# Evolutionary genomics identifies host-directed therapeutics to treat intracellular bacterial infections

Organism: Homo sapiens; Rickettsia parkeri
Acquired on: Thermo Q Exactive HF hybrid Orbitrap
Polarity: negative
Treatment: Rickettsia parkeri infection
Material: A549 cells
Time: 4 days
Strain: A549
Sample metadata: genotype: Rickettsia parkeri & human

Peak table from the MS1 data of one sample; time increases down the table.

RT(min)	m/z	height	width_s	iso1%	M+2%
6.89	292.8353	1.2e5	4	-	-
6.89	311.7671	1.0e5	4	-	-
6.89	114.8940	8.2e5	4	-	-
6.89	146.8755	7.5e5	6	-	-
6.89	330.6996	7.1e5	3	-	-
6.89	144.8785	6.5e5	6	-	-
6.89	237.8347	5.8e5	4	-	-
6.89	262.7587	5.7e5	3	-	-
6.89	188.8262	5.2e5	4	-	-
6.89	235.8376	4.7e5	4	-	-
6.89	214.9082	3.8e5	3	-	-
6.89	406.6295	3.3e5	3	-	-
6.89	239.8320	3.3e5	4	-	-
6.89	408.6266	3.1e5	3	-	-
6.89	163.9021	2.7e5	6	-	-
6.89	148.8726	2.4e5	6	-	-
6.89	290.8379	1.9e5	3	-	-
6.89	324.9090	1.8e5	7	-	-
6.89	322.9117	1.5e5	7	-	-
6.89	398.8414	1.3e5	3	-	-
6.89	313.7644	1.1e5	2	-	-
6.89	165.8992	1.1e5	4	-	-
6.89	364.7704	9.6e4	4	-	-
6.90	218.9024	2.1e5	3	-	-
6.90	161.9051	2.1e5	3	-	-
6.90	269.9086	1.5e5	4	-	-
6.90	377.9123	1.2e5	7	-	-
6.90	366.7676	1.1e5	3	-	-
6.91	288.7783	5.3e5	12	-	-
6.91	345.8381	1.6e5	3	-	-
6.91	483.9190	1.3e5	6	-	-
6.92	290.7753	1.8e5	13	-	-
6.92	375.9149	1.1e5	6	-	-
6.93	248.9793	1.2e5	4	-	-
6.94	82.9579	1.3e5	10	-	-
6.94	301.9823	1.2e5	4	-	-
6.94	303.9796	1.0e5	4	-	-
6.95	87.0087	4.4e5	21	-	-
6.96	134.8649	9.3e5	3	-	-
6.96	194.9058	2.2e5	3	-	-
6.96	116.9208	2.2e5	3	-	-
6.97	156.8656	1.3e6	2	-	-
6.97	151.8739	8.6e5	2	-	-
6.97	161.8423	6.9e5	3	-	-
6.97	136.8629	4.5e5	3	-	-
6.97	213.8796	4.0e5	2	-	-
6.97	215.8764	1.6e5	6	-	-
6.98	117.0192	1.0e6	12	-	-
6.98	68.9957	7.3e5	5	-	-
6.98	105.0192	4.0e5	12	-	-
6.98	102.0196	3.8e5	9	-	-
6.98	184.0073	3.3e5	15	-	-
6.98	88.0040	2.5e5	9	-	-
6.98	158.0821	2.5e5	14	-	-
6.98	144.9916	2.0e5	6	-	-
6.98	191.8163	2.0e5	2	-	-
6.98	84.0090	1.6e5	5	-	-
6.98	144.0664	1.5e5	9	-	-
6.98	166.8357	9.8e5	2	19	50
6.98	258.7640	9.8e5	5	-	-
6.98	163.8972	9.6e5	6	-	-
6.98	203.7989	8.9e5	4	-	-
6.98	173.8425	7.6e5	2	-	-
6.98	116.0352	7.4e5	21	-	-
6.98	132.9462	7.4e5	2	-	-
6.98	256.7669	7.1e5	5	-	-
6.98	119.0540	5.9e5	11	-	-
6.98	175.8395	5.5e5	3	-	-
6.98	183.0821	5.4e5	14	-	-
6.98	221.9028	3.1e5	6	-	-
6.98	178.8337	2.6e5	2	-	-
6.98	177.8366	2.4e5	3	-	-
6.98	134.9432	2.2e5	3	-	-
6.98	170.8479	2.2e5	3	-	-
6.98	255.7500	1.8e5	4	-	-
6.98	195.0331	1.8e5	4	-	-
6.98	130.0508	1.8e5	13	-	-
6.98	94.9950	1.7e5	5	-	-
6.98	159.8451	1.7e5	3	-	-
6.98	201.7495	1.6e5	4	-	-
6.98	285.8140	1.6e5	7	-	-
6.98	131.0349	1.6e5	8	-	-
6.98	262.7587	1.6e5	6	-	-
6.98	211.8739	1.5e5	2	-	-
6.98	201.8542	1.3e5	5	-	-
6.98	137.0242	1.2e5	6	-	-
6.98	164.8973	1.2e5	7	-	-
6.98	171.8313	1.1e5	5	-	-
6.98	121.9044	1.1e5	6	-	-
6.99	332.6968	1.1e6	5	-	-
6.99	334.6940	8.8e5	5	-	-
6.99	408.6265	6.6e5	4	-	-
6.99	406.6293	6.0e5	4	-	-
6.99	260.7613	5.3e5	5	-	-
6.99	330.6995	4.6e5	5	-	-
6.99	482.5591	4.3e5	5	-	-
6.99	480.5619	3.5e5	4	-	-
6.99	410.6237	2.6e5	4	-	-
6.99	169.8339	2.4e5	6	-	-
6.99	554.4944	2.3e5	5	-	-
6.99	404.6319	2.1e5	3	-	-
6.99	558.4892	2.0e5	3	-	-
6.99	632.4218	1.8e5	4	-	-
6.99	91.0200	1.5e5	3	-	-
6.99	144.0301	9.9e4	3	-	-
7.00	90.9874	2.6e5	16	-	-
7.00	117.9286	2.0e5	20	-	-
7.00	704.3572	1.8e5	2	-	-
7.00	412.6208	1.3e5	4	-	-
7.00	283.8171	1.3e5	13	-	-
7.00	178.0508	1.1e5	12	-	-
7.00	556.4919	2.5e5	4	-	-
7.00	112.9992	1.3e5	12	-	-
7.00	228.0699	1.1e5	21	-	-
7.00	560.4865	1.0e5	3	-	-
7.01	128.0352	9.3e5	20	-	-
7.01	133.0666	4.3e5	17	-	-
7.01	336.6914	3.9e5	5	-	-
7.01	165.8943	3.4e5	6	-	-
7.01	119.9074	3.4e5	6	-	-
7.01	484.5563	2.7e5	4	-	-
7.01	197.8260	1.5e5	9	-	-
7.01	142.0508	1.3e5	17	-	-
7.01	634.4192	1.1e5	3	-	-
7.01	114.9339	1.0e5	10	-	-
7.02	234.8506	2.0e5	3	-	-
7.02	173.9260	1.9e5	17	-	-
7.02	145.0505	1.6e5	7	-	-
7.02	130.0872	1.3e5	5	-	-
7.02	121.0294	1.2e5	13	-	-
7.02	342.7254	1.0e5	3	-	-
7.02	221.8423	6.7e5	5	-	-
7.02	232.8536	2.7e5	6	-	-
7.02	223.8393	1.6e5	5	-	-
7.02	184.8762	1.2e5	6	-	-
7.03	253.8267	1.2e6	5	-	-
7.03	126.9049	9.2e5	28	-	-
7.03	265.8508	5.2e5	4	-	-
7.03	315.8332	5.0e5	3	-	-
7.03	267.8478	3.9e5	4	-	-
7.03	317.8302	3.3e5	4	-	-
7.03	199.8549	3.3e5	4	-	-
7.03	298.8695	1.1e5	2	-	-
7.03	115.0400	9.9e4	13	-	-
7.04	258.8187	1.3e6	6	-	-
7.04	87.0087	9.5e5	17	-	-
7.04	132.0123	5.0e5	5	-	-
7.04	260.8158	4.9e5	5	-	-
7.04	220.8530	1.6e5	7	-	-
7.04	243.0621	1.3e5	3	-	-
7.04	266.7958	1.2e5	4	-	-
7.04	220.8453	1.0e5	4	-	-
7.04	219.8452	1.1e6	5	-	-
7.04	261.8130	9.7e5	6	-	-
7.04	263.8892	3.7e5	4	-	-
7.04	301.8630	3.5e5	5	-	-
7.04	182.8712	3.0e5	10	-	-
7.04	63.9560	2.0e5	6	-	-
7.04	64.4552	1.9e5	6	-	-
7.04	63.9570	1.5e5	7	-	-
7.04	294.8507	1.5e5	4	-	-
7.04	64.4562	1.4e5	6	-	-
7.05	184.8683	2.1e5	10	-	-
7.05	119.0348	1.6e5	9	-	-
7.05	292.8541	1.2e5	4	-	-
7.05	239.8515	1.1e5	3	-	-
7.07	212.0749	2.8e5	23	-	-
7.07	122.8941	1.5e5	5	-	-
7.07	159.8600	1.5e5	6	-	-
7.07	177.8447	1.3e5	8	-	-
7.08	181.8374	9.7e5	8	-	-
7.08	179.8403	9.0e5	8	-	-
7.08	197.8574	7.7e5	7	-	-
7.08	125.8730	6.7e5	7	-	-
7.08	203.8442	5.0e5	6	-	-
7.08	161.8497	4.8e5	6	-	-
7.08	163.8468	4.4e5	6	-	-
7.08	183.8343	3.3e5	7	-	-
7.08	195.8024	3.2e5	6	-	-
7.08	233.1546	2.5e5	31	-	-
7.08	206.8399	1.9e5	9	-	-
7.08	199.7962	1.8e5	4	-	-
7.08	298.8070	1.5e5	14	-	-
7.08	165.8438	1.4e5	6	-	-
7.08	189.0348	9.9e4	5	-	-
7.08	127.8701	3.2e5	8	-	-
7.08	195.8004	3.0e5	7	-	-
7.08	187.0378	3.0e5	4	-	-
7.08	208.8368	2.0e5	5	-	-
7.08	197.0666	1.7e5	3	-	-
7.10	197.7579	6.8e5	3	-	-
7.10	199.7547	3.2e5	5	-	-
7.11	151.0610	1.4e5	4	-	-
7.11	195.7947	1.0e5	7	-	-
7.11	207.7830	1.0e5	6	-	-
7.12	199.8588	2.5e5	4	-	-
7.12	91.0202	2.0e5	3	-	-
7.12	255.9001	1.1e5	3	-	-
7.13	195.7625	4.6e5	5	-	-
7.13	160.8809	1.3e5	3	-	-
7.14	195.8627	5.4e5	5	-	-
7.14	170.9021	1.9e5	13	-	-
7.14	199.8735	1.6e5	6	-	-
7.14	219.8624	1.3e5	8	-	-
7.14	201.8704	1.2e5	4	-	-
7.14	189.8693	1.0e5	15	-	-
7.14	255.8381	9.8e4	2	-	-
7.15	215.8683	1.1e6	14	-	-
7.15	217.8654	6.7e5	15	-	-
7.15	255.8961	1.6e5	4	-	-
7.15	257.8922	1.4e5	9	-	-
7.15	197.8604	6.6e5	8	-	-
7.15	92.9279	5.4e5	23	-	-
7.16	261.8923	6.2e5	10	-	-
7.16	239.0973	1.0e5	3	-	-
7.17	299.8660	1.1e6	11	8	-
7.17	240.1037	9.9e5	3	11	-
7.17	263.8893	5.1e5	10	-	-
7.17	290.9289	1.7e5	2	-	-
7.17	276.0177	1.6e5	4	-	-
7.17	292.9259	1.1e5	3	-	-
7.17	142.9816	1.0e5	12	-	-
7.17	195.0823	9.7e4	2	-	-
7.17	265.9886	1.2e5	3	-	-
7.18	75.0087	5.8e5	22	-	-
7.18	225.8972	1.3e5	10	-	-
7.18	269.8446	1.0e5	15	-	-
7.19	297.8690	1.1e6	11	7	-
7.19	183.0425	1.9e5	5	-	-
7.19	257.7455	1.4e5	7	-	-
7.19	265.8862	1.1e5	15	-	-
7.19	220.0826	1.0e5	6	-	-
7.20	160.8811	2.3e5	2	-	-
7.20	199.8587	2.0e5	3	-	-
7.20	130.0872	1.9e5	5	-	-
7.20	160.8341	1.4e5	9	-	-
7.20	601.1528	1.3e5	2	-	-
7.20	283.0785	1.2e5	4	-	-
7.20	282.0843	8.3e5	3	13	-
7.20	318.0608	5.6e5	3	11	23
7.20	187.0377	5.0e5	3	-	-
7.20	189.0348	1.9e5	3	-	-
7.20	195.8011	1.8e5	8	-	-
7.20	152.0482	1.2e5	2	-	-
7.20	391.9934	1.0e5	4	-	-
7.20	162.0771	9.8e4	2	-	-
7.21	265.8508	5.4e5	18	-	-
7.22	151.0610	2.0e5	3	-	-
7.22	136.9096	1.4e5	12	-	-
7.22	197.0666	1.4e5	3	-	-
7.22	197.7547	4.1e5	7	-	-
7.22	105.0192	1.9e5	16	-	-
7.23	134.0471	1.3e5	20	-	-
7.23	223.8392	1.0e5	12	-	-
7.24	267.8478	3.7e5	19	-	-
7.24	197.8607	3.5e5	3	-	-
7.24	195.8630	3.0e5	3	-	-
7.24	160.8808	2.4e5	4	-	-
7.24	257.7426	1.3e5	12	-	-
7.24	162.8312	1.2e5	10	-	-
7.25	247.1121	2.9e5	4	-	-
7.25	160.8048	2.7e5	9	-	-
7.27	215.1399	6.0e5	3	8	-
7.27	235.1087	1.1e5	5	-	-
7.27	93.0079	1.4e5	28	-	-
7.29	162.8758	1.9e5	3	-	-
7.29	91.0190	1.9e5	3	-	-
7.29	384.9367	1.3e5	3	-	-
7.29	91.0064	1.2e5	2	-	-
7.29	336.0912	2.3e5	3	-	-
7.29	348.9601	1.5e5	3	-	-
7.29	160.8340	1.2e5	3	-	-
7.30	346.9629	2.4e5	3	-	-
7.30	320.0750	1.8e5	3	-	-
7.30	190.0720	1.4e5	9	-	-
7.30	64.5191	1.3e5	4	-	-
7.30	382.9398	1.2e5	3	-	-
7.30	64.5202	1.0e5	4	-	-
7.31	285.0938	3.9e5	4	12	-
7.32	162.8027	2.2e5	4	-	-
7.32	169.8338	2.1e5	18	-	-
7.32	195.7600	1.9e5	4	-	-
7.32	199.7526	1.1e5	4	-	-
7.34	160.8808	3.3e5	4	-	-
7.34	162.8782	3.3e5	4	-	-
7.34	197.8606	2.0e5	4	-	-
7.34	134.8946	1.0e5	6	-	-
7.34	164.8740	9.9e4	13	-	-
7.35	160.8339	1.9e5	4	-	-
7.35	146.0457	1.8e5	5	-	-
7.35	128.8780	1.7e5	20	-	-
7.35	162.8311	1.6e5	6	-	-
7.35	180.9728	1.6e5	2	-	-
7.36	315.8333	3.3e5	8	-	-
7.36	163.8394	5.5e5	16	-	-
7.36	180.8995	4.6e5	16	-	-
7.36	146.9385	4.3e5	18	-	-
7.36	94.9250	4.2e5	21	-	-
7.36	160.0614	2.9e5	4	-	-
7.36	90.9876	2.6e5	5	-	-
7.36	317.8302	2.2e5	13	-	-
7.36	235.9260	2.1e5	27	-	-
7.36	182.8963	1.6e5	20	-	-
7.36	134.0471	1.3e5	9	-	-
7.36	171.8314	1.3e5	12	-	-
7.36	186.8655	1.1e5	7	-	-
7.37	190.9284	1.0e6	21	-	-
7.37	172.8677	4.1e5	9	-	-
7.37	126.8808	2.9e5	18	-	-
7.37	154.9281	2.3e5	8	-	-
7.37	192.9287	1.1e5	5	-	-
7.38	136.9096	1.7e5	8	-	-
7.39	138.8600	2.0e5	10	-	-
7.39	136.8629	1.2e6	16	-	-
7.39	187.8609	7.7e5	5	4	62
7.39	170.8707	5.6e5	19	-	-
7.39	125.8998	1.4e5	12	-	-
7.39	78.9590	1.2e5	3	-	-
7.40	222.8421	1.2e5	13	-	-
7.41	187.0723	1.1e5	3	-	-
7.41	96.9696	8.5e5	18	-	-
7.41	187.9416	2.7e5	3	-	-
7.41	320.0920	2.1e5	3	-	-
7.41	232.9312	2.0e5	4	-	-
7.41	283.0782	1.5e5	4	-	-
7.41	283.9454	1.1e5	3	-	-
7.41	98.9719	1.0e5	6	-	-
7.41	148.0437	1.0e5	4	-	-
7.41	302.0242	1.0e5	3	-	-
7.42	258.0565	6.9e5	5	-	-
7.42	242.0518	1.5e5	3	-	-
7.42	122.0246	9.6e4	12	-	-
7.43	123.9019	3.6e5	18	-	-
7.43	293.0489	3.5e5	2	-	-
7.43	113.0243	2.5e5	2	-	-
7.43	119.0348	2.4e5	6	-	-
7.43	164.9568	1.8e5	3	-	-
7.43	258.9158	1.5e5	3	-	-
7.43	334.0755	1.0e5	1	-	-
7.44	225.0615	8.8e5	2	8	-
7.44	266.0881	6.4e5	2	10	-
7.44	394.8906	2.9e5	1	-	-
7.44	91.0198	2.3e5	10	-	-
7.44	161.0455	1.7e5	2	-	-
7.44	71.0138	1.4e5	2	-	-
7.44	220.0826	1.3e5	2	-	-
7.44	143.0349	1.1e5	3	-	-
7.44	101.0244	1.1e5	7	-	-
7.44	113.9888	6.3e5	1	-	-
7.44	112.9617	2.5e5	2	-	-
7.45	114.9897	4.7e5	1	-	-
7.45	98.9068	1.8e5	3	-	-
7.45	719.8586	1.0e5	2	-	-
7.46	80.9748	7.7e5	3	-	-
7.46	87.0087	4.8e5	4	-	-
7.46	112.9798	8.4e5	6	-	-
7.46	685.8647	1.3e5	4	-	-
7.47	180.9265	1.4e5	2	-	-
7.47	316.8403	1.0e5	1	-	-
7.48	84.0091	1.6e5	3	-	-
7.51	181.0165	5.6e5	5	-	-
7.51	170.9441	4.4e5	6	-	-
7.51	317.0521	4.4e5	2	-	-
7.51	248.8916	4.3e5	3	-	-
7.51	442.8939	3.0e5	7	-	-
7.51	376.9035	1.8e5	9	-	-
7.52	589.9013	6.9e5	12	-	-
7.52	725.3739	4.2e5	2	-	-
7.52	240.9286	2.2e5	10	-	-
7.52	132.9233	1.0e5	4	-	-
7.53	113.3246	2.6e5	3	-	-
7.53	308.9162	2.5e5	7	-	-
7.54	238.9315	7.4e5	9	-	-
7.54	62.2405	7.0e5	11	-	-
7.54	62.2415	5.0e5	22	-	-
7.54	79.2374	4.8e5	23	-	-
7.54	79.2389	3.9e5	11	-	-
7.54	96.2343	2.7e5	21	-	-
7.54	510.8810	2.6e5	7	-	-
7.54	157.0117	1.9e5	7	-	-
7.54	113.2311	1.7e5	24	-	-
7.54	589.3986	1.4e5	3	-	-
7.55	860.8478	1.2e6	17	19	-
7.55	690.8794	1.0e6	23	-	-
7.55	622.8918	8.7e5	12	-	-
7.55	758.8669	8.0e5	21	21	-
7.55	306.9190	6.1e5	10	-	-
7.55	826.8547	5.9e5	5	-	-
7.55	374.9066	4.9e5	9	-	-
7.55	590.9022	3.8e5	5	-	-
7.55	65.4341	1.8e5	20	-	-
7.55	130.2282	1.4e5	13	-	-
7.55	67.9877	1.0e5	3	-	-
7.55	84.9907	3.9e5	27	-	-
7.55	68.9956	3.4e5	5	-	-
7.55	861.3493	2.5e5	4	94	-
7.55	65.4350	1.1e5	14	-	-
7.56	578.8688	2.5e5	10	-	-
7.57	759.3685	2.9e5	19	-	-
7.57	691.3810	3.0e5	9	-	-
